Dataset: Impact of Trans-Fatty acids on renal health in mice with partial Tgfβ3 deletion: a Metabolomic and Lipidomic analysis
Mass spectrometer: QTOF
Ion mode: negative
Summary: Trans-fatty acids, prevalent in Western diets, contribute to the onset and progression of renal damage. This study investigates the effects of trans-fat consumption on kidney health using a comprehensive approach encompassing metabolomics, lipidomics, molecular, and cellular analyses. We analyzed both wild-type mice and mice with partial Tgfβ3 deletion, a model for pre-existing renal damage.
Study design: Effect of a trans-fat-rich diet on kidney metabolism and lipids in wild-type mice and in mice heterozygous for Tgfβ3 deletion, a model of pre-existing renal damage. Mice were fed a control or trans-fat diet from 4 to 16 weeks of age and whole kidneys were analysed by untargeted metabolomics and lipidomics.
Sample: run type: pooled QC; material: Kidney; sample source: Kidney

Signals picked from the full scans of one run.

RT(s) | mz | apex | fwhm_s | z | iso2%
1653 | 181.992 | 1.2e3 | 95 | - | -
1654 | 295.990 | 1.5e3 | 119 | - | -
1654 | 303.883 | 1.1e3 | 10 | - | -
1654 | 681.058 | 1.0e3 | 65 | - | -
1655 | 350.860 | 1.6e3 | 473 | - | -
1655 | 250.982 | 1.1e3 | 25 | - | -
1656 | 232.892 | 1.1e3 | 23 | - | -
1658 | 305.914 | 1.0e3 | 26 | - | -
1659 | 329.959 | 1.0e3 | 26 | - | -
1660 | 148.950 | 1.4e3 | 11 | - | -
1660 | 88.934 | 9.8e2 | 23 | - | -
1661 | 236.928 | 1.3e3 | 86 | - | -
1662 | 310.860 | 1.1e3 | 33 | - | -
1662 | 376.949 | 1.0e3 | 23 | - | -
1664 | 151.894 | 1.2e3 | 5 | - | -
1664 | 128.933 | 1.2e3 | 31 | - | -
1664 | 121.029 | 1.1e3 | 27 | - | -
1665 | 336.866 | 2.8e3 | 22 | - | -
1665 | 301.932 | 1.2e3 | 96 | - | -
1665 | 96.939 | 1.1e3 | 9 | - | -
1665 | 290.932 | 1.1e3 | 113 | - | -
1666 | 308.907 | 1.2e3 | 54 | - | -
1668 | 480.815 | 1.1e3 | 141 | - | -
1669 | 604.799 | 1.0e3 | 11 | - | -
1670 | 256.934 | 1.5e3 | 121 | - | -
1670 | 588.959 | 1.2e3 | 357 | - | -
1670 | 330.898 | 1.1e3 | 18 | - | -
1671 | 336.876 | 2.1e3 | 8 | - | -
1671 | 473.284 | 1.0e3 | 12 | - | -
1672 | 180.914 | 2.5e3 | 5 | - | -
1672 | 488.830 | 1.8e3 | 689 | - | -
1672 | 466.826 | 1.0e3 | 13 | - | -
1672 | 922.938 | 9.9e2 | 17 | - | -
1674 | 172.867 | 2.2e3 | 372 | - | -
1674 | 310.964 | 1.7e3 | 198 | - | -
1674 | 321.893 | 1.2e3 | 88 | - | -
1675 | 95.953 | 1.3e3 | 395 | - | -
1675 | 194.951 | 1.1e3 | 16 | - | -
1675 | 305.915 | 1.1e3 | 29 | - | -
1676 | 236.950 | 1.6e3 | 85 | - | -
